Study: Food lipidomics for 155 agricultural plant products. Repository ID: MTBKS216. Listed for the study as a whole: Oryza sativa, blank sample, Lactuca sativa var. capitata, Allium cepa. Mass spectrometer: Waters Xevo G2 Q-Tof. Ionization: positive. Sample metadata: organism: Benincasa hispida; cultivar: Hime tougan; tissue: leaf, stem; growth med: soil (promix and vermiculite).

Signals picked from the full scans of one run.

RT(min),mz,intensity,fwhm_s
12.53,190.9609,7.2e2,2
12.53,183.1513,6.6e2,5
12.53,894.5593,3.9e2,1
12.54,149.0241,8.0e2,13
12.54,1050.9755,3.8e2,2
12.54,301.2244,3.4e2,3
12.54,872.5826,3.6e2,3
12.54,688.4931,8.9e2,5
12.55,871.5653,9.1e2,8
12.55,536.4401,4.5e2,4
12.55,758.5591,3.8e2,4
12.55,151.1250,5.4e2,4
12.55,872.5939,3.9e2,2
12.56,183.1484,7.5e2,7
12.56,893.5386,6.3e2,3
12.56,251.1853,4.8e2,2
12.56,892.5241,4.3e2,2
12.56,427.3802,3.4e2,3
12.56,188.9605,9.7e2,3
12.56,1051.9895,3.5e2,2
12.56,451.3580,3.3e2,3
12.57,139.1229,7.5e2,4
12.57,147.9361,7.4e2,2
12.57,691.5069,4.9e2,2
12.58,114.0890,4.5e2,1
12.58,165.1362,3.1e2,2
12.58,690.5008,6.5e2,6
12.58,392.2878,6.4e2,2
12.58,338.3411,3.2e2,2
12.59,199.1679,5.9e2,2
12.59,894.5578,3.2e2,2
12.60,714.5190,5.4e2,2
12.60,695.4698,3.1e2,5
12.60,427.3692,3.6e2,2
12.61,155.1152,6.9e2,2
12.61,392.2965,4.7e2,2
12.61,688.4872,1.0e3,4
12.61,118.0877,3.5e2,3
12.61,142.1210,5.6e2,4
12.62,111.0918,9.5e2,5
12.62,301.2200,3.9e2,2
12.62,715.4252,3.2e2,1
12.63,142.1246,6.0e2,2
12.63,129.1018,5.6e2,6
12.63,717.4292,3.7e2,3
12.63,693.4372,3.4e2,2
12.64,391.2778,1.3e3,4
12.64,125.1067,7.6e2,4
12.64,188.9598,6.8e2,2
12.64,673.4945,3.8e2,1
12.64,279.1627,3.3e2,2
12.64,190.9560,6.0e2,5
12.64,716.5275,3.6e2,5
12.64,391.2831,1.0e3,7
12.66,170.1325,1.3e3,4
12.66,690.4921,7.7e2,3
12.66,171.1334,5.3e2,3
12.66,199.1726,3.4e2,3
12.66,137.1055,4.7e2,1
12.66,170.1151,4.6e2,3
12.66,688.4674,3.5e2,2
12.66,450.3526,3.2e2,1
12.66,129.1054,6.2e2,4
12.66,715.5212,3.1e2,3
12.67,714.4920,5.4e2,2
12.67,156.1382,5.1e2,4
12.67,118.0862,4.4e2,1
12.67,155.1209,4.4e2,4
12.68,688.4836,9.3e2,2
12.68,183.1530,4.9e2,5
12.69,690.5244,5.4e2,4
12.69,758.5682,3.3e2,2
12.69,690.5050,1.1e3,2
12.69,688.5126,5.9e2,2
12.69,716.5178,5.5e2,4
12.69,155.1172,4.5e2,10
12.71,199.1327,4.9e2,2
12.71,183.1443,4.0e2,2
12.72,719.4680,3.1e2,2
12.72,139.1263,5.7e2,2
12.73,114.0942,6.1e2,3
12.73,147.9239,4.2e2,3
12.73,190.9579,8.5e2,6
12.73,712.5013,5.0e2,2
12.73,188.9572,9.4e2,7
12.73,693.4511,4.9e2,2
12.74,690.5004,1.1e3,2
12.74,301.2143,4.1e2,2
12.74,671.4634,3.6e2,2
12.75,170.1292,1.5e3,14
12.75,717.4413,4.3e2,4
12.75,714.5045,1.0e3,12
12.75,695.4487,5.2e2,5
12.75,125.1043,4.0e2,4
12.76,114.0911,6.5e2,5
12.76,688.4846,1.2e3,3
12.76,128.1097,6.9e2,6
12.76,156.1376,3.5e2,3
12.76,673.4798,3.5e2,4
12.77,690.5023,1.4e3,2
